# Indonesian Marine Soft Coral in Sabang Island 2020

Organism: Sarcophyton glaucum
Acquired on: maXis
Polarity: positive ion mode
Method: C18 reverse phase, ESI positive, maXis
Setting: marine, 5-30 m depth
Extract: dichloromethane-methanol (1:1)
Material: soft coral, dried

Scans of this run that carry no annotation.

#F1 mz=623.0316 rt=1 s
269.924[36]
289.932[48]
290.917[37]
291.927[35]
329.949[37]
331.945[108]
351.951[67]
353.948[45]
393.964[154]
413.971[104]
415.967[96]
455.983[155]
457.979[51]
475.990[168]
477.986[308]
540.004[841]
541.007[94]
558.016[248]
623.032[999]

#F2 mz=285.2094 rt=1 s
81.041[220]
93.042[546]
95.022[266]
105.043[567]
107.059[449]
109.075[364]
119.061[813]
121.076[528]
131.063[475]
133.077[765]
135.095[273]
143.064[453]
145.079[769]
147.094[526]
155.064[235]
157.079[738]
158.086[290]
159.096[962]
161.074[258]
161.113[246]
163.090[298]
169.081[677]
171.096[999]
173.112[353]
175.091[486]
183.098[571]
185.115[619]
187.129[282]
196.104[300]
197.114[338]
199.130[376]
211.132[640]
225.147[284]
227.165[945]
267.196[487]
285.210[529]

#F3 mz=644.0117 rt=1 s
242.935[15]
264.252[18]
277.933[16]
324.191[18]
325.204[999]
326.207[234]
327.187[49]
327.219[229]
328.219[49]
329.234[17]
339.184[242]
340.189[71]
341.200[398]
342.201[106]
343.218[86]
344.226[23]
345.223[16]
357.198[18]
359.183[28]
359.214[23]
399.883[16]
406.183[15]
490.095[15]
602.028[58]
622.027[16]
644.013[182]

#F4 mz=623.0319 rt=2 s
289.932[65]
325.204[46]
331.945[97]
351.951[63]
353.948[38]
393.964[182]
413.971[110]
415.967[110]
455.982[186]
457.981[44]
475.991[180]
477.985[307]
540.005[858]
541.007[94]
558.016[276]
623.032[999]

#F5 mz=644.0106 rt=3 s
323.125[13]
323.189[39]
324.189[12]
325.121[15]
325.204[999]
326.207[263]
327.187[34]
327.220[129]
328.223[52]
329.197[13]
329.229[19]
339.183[235]
340.188[50]
341.198[322]
342.202[92]
343.214[105]
344.219[14]
455.977[13]
538.026[12]
602.033[53]
603.021[13]
622.034[17]
644.008[145]

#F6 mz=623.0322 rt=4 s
269.925[38]
289.932[59]
331.943[97]
351.951[74]
353.946[40]
393.963[197]
413.970[107]
415.967[94]
455.983[168]
457.977[52]
475.990[167]
477.986[335]
478.985[38]
540.004[847]
541.006[95]
558.015[268]
623.032[999]

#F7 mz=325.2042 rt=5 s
107.058[53]
121.077[48]
157.079[52]
323.191[51]
325.203[999]

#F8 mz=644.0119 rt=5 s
224.915[15]
300.908[15]
315.147[13]
318.861[14]
323.186[29]
325.204[999]
326.207[310]
327.180[32]
327.216[140]
328.226[35]
329.211[16]
339.184[194]
340.189[47]
341.200[360]
342.201[69]
343.174[14]
343.212[75]
344.223[29]
345.228[22]
355.173[13]
357.195[20]
359.184[20]
387.174[16]
455.988[17]
475.977[13]
602.020[84]
622.025[30]
623.022[13]
644.009[175]

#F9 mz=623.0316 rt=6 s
289.932[60]
290.915[37]
331.945[86]
351.952[75]
353.947[41]
373.958[41]
393.964[186]
395.960[41]
413.970[117]
415.967[120]
455.983[183]
457.979[51]
475.990[186]
477.985[344]
478.985[42]
540.004[868]
541.007[94]
558.015[268]
623.032[999]

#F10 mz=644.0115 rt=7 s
323.190[40]
325.203[999]
326.171[15]
326.209[291]
327.218[192]
328.224[18]
329.237[32]
339.181[138]
340.192[87]
341.201[315]
342.201[98]
343.215[100]
344.180[26]
344.222[26]
357.196[14]
379.181[15]
602.023[82]
618.977[16]
644.010[259]

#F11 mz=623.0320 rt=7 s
289.931[48]
290.915[39]
331.944[95]
351.951[56]
373.955[36]
393.964[169]
413.969[111]
415.966[122]
455.983[160]
457.978[47]
475.990[172]
477.985[283]
540.004[835]
541.007[93]
558.015[252]
623.032[999]

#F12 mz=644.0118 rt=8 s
205.008[14]
300.903[12]
317.934[14]
323.185[15]
324.194[29]
325.204[999]
326.208[276]
327.219[206]
328.218[21]
329.197[16]
329.230[22]
337.175[13]
339.185[173]
340.188[44]
341.201[317]
342.203[98]
343.179[29]
343.217[87]
344.215[13]
345.224[16]
359.179[18]
359.214[16]
450.832[18]
602.020[64]
622.029[16]
644.013[104]

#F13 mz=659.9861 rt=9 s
310.003[31]
325.204[284]
326.206[90]
338.172[36]
339.185[205]
340.184[74]
341.199[999]
342.206[231]
343.173[34]
343.215[443]
344.225[37]
345.161[35]
345.226[44]
355.181[402]
355.216[240]
356.185[167]
356.220[110]
357.150[47]
357.197[356]
358.197[65]
359.208[120]
359.247[51]
361.228[78]
393.121[31]
451.413[31]
488.945[35]
495.144[32]
602.031[36]
622.031[102]

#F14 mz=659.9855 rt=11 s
325.206[232]
326.213[57]
327.227[68]
339.184[276]
340.186[72]
341.200[999]
342.202[256]
343.149[33]
343.214[310]
344.219[92]
345.230[41]
355.181[514]
355.218[247]
356.181[188]
356.223[80]
357.193[344]
358.197[92]
359.206[109]
359.243[75]
361.230[59]
578.935[36]
602.020[86]
622.037[59]

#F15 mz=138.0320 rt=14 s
58.923[6]
65.007[35]
66.004[8]
66.013[9]
67.020[14]
78.004[108]
79.011[74]
80.019[22]
92.021[483]
93.029[180]
94.037[518]
95.008[8]
95.041[54]
96.017[46]
99.952[9]
107.046[7]
110.034[140]
111.038[17]
125.024[43]
136.017[48]
138.032[999]

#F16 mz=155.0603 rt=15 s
68.018[35]
95.033[210]
96.036[19]
109.050[999]
110.058[613]
111.064[71]
137.048[102]
155.060[397]

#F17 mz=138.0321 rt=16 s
65.008[42]
66.001[16]
66.014[13]
78.004[117]
79.011[104]
80.019[12]
92.021[443]
93.029[181]
94.037[636]
95.040[41]
96.017[75]
110.034[116]
111.040[7]
119.011[12]
120.021[10]
124.015[8]
125.023[29]
136.016[46]
138.032[999]

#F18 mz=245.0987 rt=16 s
110.034[43]
135.032[22]
136.040[37]
137.048[309]
138.032[33]
138.055[58]
149.049[31]
150.057[176]
151.064[82]
152.048[26]
153.044[60]
155.035[40]
155.060[80]
163.066[71]
166.054[39]
168.070[70]
169.054[36]
170.060[21]
180.897[20]
181.079[23]
183.057[47]
184.065[231]
185.072[67]
186.081[999]
187.084[71]
194.050[30]
197.075[30]
198.063[26]
198.909[20]
199.053[30]
199.089[57]
209.076[131]
212.061[23]
230.074[265]
231.078[25]
245.099[427]

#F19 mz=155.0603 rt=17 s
68.018[36]
95.032[207]
96.037[13]
109.050[999]
110.057[606]
111.063[63]
137.048[93]
138.050[13]
155.060[390]

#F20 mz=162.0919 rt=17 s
70.034[38]
77.008[27]
86.031[40]
91.026[24]
99.002[21]
100.990[26]
101.034[129]
102.064[129]
103.030[38]
105.043[26]
112.980[22]
115.033[58]
116.029[30]
116.080[114]
117.034[100]
117.086[21]
132.023[23]
143.049[107]
144.059[261]
145.052[34]
159.061[22]
162.092[999]

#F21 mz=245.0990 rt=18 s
105.043[31]
110.035[85]
111.042[26]
112.013[35]
122.035[38]
122.054[25]
136.041[39]
137.049[406]
138.034[61]
138.055[68]
149.050[54]
150.058[228]
151.064[92]
153.044[41]
155.060[83]
156.064[34]
163.068[83]
166.052[34]
167.061[33]
168.069[85]
169.052[34]
182.047[29]
183.057[83]
184.065[232]
185.072[97]
186.081[999]
187.082[81]
194.051[35]
197.073[47]
199.053[64]
199.091[59]
209.076[82]
227.088[47]
230.074[257]
231.083[35]
245.098[494]

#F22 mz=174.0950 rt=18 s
82.035[42]
83.045[46]
90.876[194]
91.026[42]
92.874[55]
98.067[89]
103.027[52]
114.066[33]
115.029[66]
116.024[34]
117.044[84]
118.037[77]
121.996[34]
127.030[57]
128.039[66]
128.085[82]
129.047[41]
130.041[531]
131.048[223]
131.904[36]
142.044[49]
143.050[157]
144.058[665]
145.045[58]
145.062[119]
146.074[164]
149.023[31]
149.993[33]
155.041[56]
156.059[40]
157.054[309]
158.063[999]
159.064[55]
160.064[32]
172.081[52]
174.092[272]

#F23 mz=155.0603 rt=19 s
68.018[42]
69.024[19]
79.024[13]
94.038[12]
95.032[222]
96.017[22]
96.037[26]
109.050[999]
110.058[634]
111.063[71]
128.038[15]
137.048[127]
155.060[545]

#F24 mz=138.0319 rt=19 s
65.006[45]
68.017[16]
78.006[66]
78.991[21]
79.011[32]
92.022[491]
93.029[97]
94.037[475]
95.016[17]
95.044[26]
96.017[81]
105.045[23]
110.034[170]
111.038[20]
120.021[16]
125.022[48]
136.015[26]
138.032[999]

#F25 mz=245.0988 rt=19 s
85.000[69]
105.045[63]
110.033[81]
111.041[35]
122.059[34]
124.015[31]
129.046[58]
133.078[38]
136.044[53]
137.048[405]
138.031[42]
138.054[51]
145.078[31]
149.050[50]
150.057[198]
151.063[96]
155.062[41]
158.058[32]
163.063[88]
168.070[53]
169.075[36]
170.058[58]
183.059[42]
184.065[301]
185.072[104]
186.081[999]
187.084[96]
197.074[66]
199.056[44]
199.089[38]
209.074[134]
212.062[56]
212.147[47]
230.073[366]
231.076[39]
245.098[534]

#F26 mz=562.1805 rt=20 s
146.040[22]
148.026[30]
153.033[52]
162.035[205]
164.050[566]
165.054[70]
172.020[41]
175.020[45]
176.052[267]
177.059[214]
178.063[34]
182.059[19]
190.031[89]
194.062[68]
204.048[25]
205.049[20]
206.028[23]
217.045[30]
219.061[33]
229.047[22]
324.078[28]
325.108[420]
326.112[88]
335.087[21]
339.086[47]
352.073[125]
353.104[229]
354.108[48]
369.106[18]
371.113[31]
380.117[83]
381.101[999]
382.104[250]
383.104[46]
530.152[32]
562.178[85]

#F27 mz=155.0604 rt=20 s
68.018[40]
95.033[216]
96.019[16]
98.035[11]
109.050[999]
110.057[605]
111.064[84]
112.072[10]
120.023[12]
136.016[12]
137.047[102]
142.053[11]
155.061[373]

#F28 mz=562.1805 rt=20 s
144.022[23]
146.037[19]
148.028[22]
149.039[21]
153.034[54]
162.034[219]
163.041[19]
164.050[565]
165.053[54]
172.021[29]
175.021[35]
176.051[311]
177.058[202]
178.062[37]
182.064[19]
190.032[114]
194.065[59]
204.050[33]
217.045[36]
219.060[18]
296.083[28]
325.109[440]
326.113[122]
337.107[29]
339.088[49]
352.073[125]
353.105[267]
354.107[34]
369.096[21]
371.114[41]
380.114[72]
381.101[999]
382.103[228]
383.108[25]
530.151[37]
562.183[79]

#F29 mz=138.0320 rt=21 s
65.006[39]
78.005[104]
79.013[50]
80.019[22]
91.027[26]
92.022[334]
93.029[191]
94.037[470]
95.040[69]
96.016[61]
110.034[112]
121.063[25]
136.017[55]
138.032[999]

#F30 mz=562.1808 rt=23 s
135.020[27]
148.030[31]
153.033[97]
162.035[356]
163.039[35]
164.050[739]
165.052[70]
172.017[91]
175.019[56]
176.052[333]
177.059[411]
178.031[32]
181.052[25]
182.060[28]
190.033[60]
194.066[46]
204.047[31]
205.103[26]
209.051[29]
219.060[51]
296.077[42]
325.109[446]
326.113[153]
327.110[31]
339.091[52]
340.097[27]
352.072[96]
353.103[417]
354.109[93]
371.115[55]
380.113[101]
381.100[999]
382.103[228]
383.115[60]
530.157[50]
562.179[97]

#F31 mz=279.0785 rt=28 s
68.018[25]
80.020[18]
92.021[322]
93.028[34]
95.032[55]
95.057[18]
105.044[41]
107.035[17]
107.058[17]
108.018[570]
109.021[22]
117.044[19]
119.059[20]
122.047[94]
123.054[52]
124.062[999]
125.046[28]
125.067[56]
131.061[18]
143.065[27]
145.078[20]
147.058[19]
155.990[410]
157.986[17]
159.056[17]
183.101[19]
186.014[206]
187.016[37]
197.076[19]
201.071[22]
204.027[363]
205.029[19]
213.098[189]
214.101[29]
215.106[17]
279.079[91]

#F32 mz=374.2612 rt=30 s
93.043[49]
95.020[47]
105.044[48]
107.059[70]
109.038[45]
109.075[37]
119.061[48]
121.077[60]
131.062[66]
145.079[53]
149.037[58]
149.075[104]
151.090[39]
157.080[67]
159.094[62]
161.076[40]
163.055[69]
169.080[68]
171.098[66]
173.078[56]
175.059[38]
175.092[47]
177.073[88]
183.097[39]
187.094[41]
189.075[55]
189.107[37]
197.114[94]
199.100[38]
215.092[43]
243.125[36]
311.189[66]
356.248[74]
359.173[77]
372.247[39]
374.260[999]

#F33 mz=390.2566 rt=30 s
72.050[101]
95.021[80]
95.058[91]
105.043[139]
111.055[107]
119.062[226]
123.058[89]
125.035[92]
129.045[77]
131.061[198]
133.081[81]
143.061[105]
145.079[115]
147.092[134]
155.064[105]
161.078[92]
163.054[170]
165.067[83]
173.077[101]
173.113[120]
185.080[99]
191.088[103]
193.082[91]
199.133[127]
275.116[85]
311.186[120]
315.146[88]
329.159[99]
333.122[194]
343.140[80]
371.176[102]
373.188[84]
374.226[84]
388.173[152]
388.239[135]
390.258[999]

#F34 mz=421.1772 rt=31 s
95.058[131]
121.042[146]
123.055[173]
135.058[278]
147.060[145]
149.072[147]
161.075[130]
163.055[120]
175.091[161]
177.069[147]
183.101[123]
193.067[131]
205.069[152]
213.111[131]
235.071[118]
287.117[138]
289.129[166]
291.108[137]
317.126[136]
343.139[124]
347.136[144]
361.157[185]
373.152[131]
385.155[230]
387.140[155]
387.170[337]
388.238[178]
389.153[340]
389.186[353]
391.161[232]
391.200[178]
403.167[269]
405.186[187]
419.163[415]
419.201[366]
421.178[999]

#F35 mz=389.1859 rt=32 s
95.021[85]
95.061[85]
109.038[73]
133.077[68]
135.057[73]
143.061[102]
145.078[74]
149.075[99]
155.064[77]
159.058[81]
161.039[71]
161.077[88]
163.056[103]
169.082[80]
171.098[75]
188.062[88]
189.072[76]
191.089[72]
195.050[75]
269.094[67]
275.113[108]
291.110[144]
305.123[82]
317.125[91]
331.145[64]
333.119[126]
341.172[71]
343.141[96]
343.171[65]
355.148[89]
357.156[86]
359.179[200]
373.154[76]
373.192[83]
387.173[490]
389.186[999]

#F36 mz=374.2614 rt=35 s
81.042[120]
105.042[301]
107.060[155]
119.061[242]
121.040[230]
131.061[130]
133.078[131]
135.058[138]
143.064[164]
145.079[237]
147.094[188]
148.996[135]
149.039[120]
149.073[169]
151.054[182]
155.063[125]
159.061[166]
159.094[200]
163.053[158]
165.051[138]
167.067[172]
169.080[145]
175.091[167]
177.070[189]
187.095[181]
189.071[160]
223.134[145]
237.112[120]
247.118[149]
247.922[129]
297.981[195]
301.132[124]
317.161[125]
356.251[267]
359.176[420]
374.263[999]

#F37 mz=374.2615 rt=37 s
93.042[80]
95.019[84]
105.043[180]
119.060[175]
121.077[73]
123.054[80]
131.062[102]
133.042[78]
135.057[73]
136.061[73]
145.079[195]
157.079[112]
159.060[115]
159.095[103]
161.075[82]
163.055[135]
165.069[87]
167.065[83]
171.093[86]
173.077[174]
175.057[76]
177.037[80]
187.092[119]
189.072[126]
201.069[82]
275.112[157]
301.132[109]
311.183[126]
317.125[105]
317.160[75]
338.241[79]
356.250[228]
358.228[98]
359.174[190]
372.181[100]
374.261[999]

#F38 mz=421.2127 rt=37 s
107.058[49]
135.058[61]
147.060[65]
161.071[51]
163.053[79]
177.068[57]
203.054[80]
219.047[77]
301.127[135]
303.110[86]
317.126[83]
329.125[62]
331.140[126]
343.180[182]
358.233[137]
359.178[54]
359.233[63]
361.153[51]
361.217[68]
363.178[49]
373.155[66]
375.170[54]
376.241[507]
377.242[122]
385.153[58]
387.171[182]
389.186[999]
390.189[286]
391.163[59]
391.203[64]
402.254[54]
403.168[105]
419.166[134]
419.196[156]
419.236[53]
421.213[624]

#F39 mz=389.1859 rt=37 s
72.049[59]
95.023[56]
105.044[57]
121.041[48]
131.062[54]
133.078[78]
135.058[73]
143.062[89]
145.080[68]
147.059[63]
147.096[51]
149.073[52]
159.095[84]
161.076[66]
167.046[59]
199.094[76]
211.095[61]
223.080[51]
275.112[50]
287.115[53]
291.146[66]
317.125[59]
329.171[57]
331.143[60]
341.140[51]
341.168[79]
342.179[49]
343.137[61]
345.164[57]
357.162[66]
359.179[119]
371.171[112]
373.156[92]
373.190[73]
387.171[368]
389.185[999]

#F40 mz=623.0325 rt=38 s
269.925[39]
289.931[47]
331.944[105]
351.951[79]
353.948[39]
393.963[183]
413.971[112]
415.965[110]
455.984[154]
457.981[44]
475.990[189]
477.985[347]
540.004[848]
541.007[106]
558.015[264]
623.032[999]
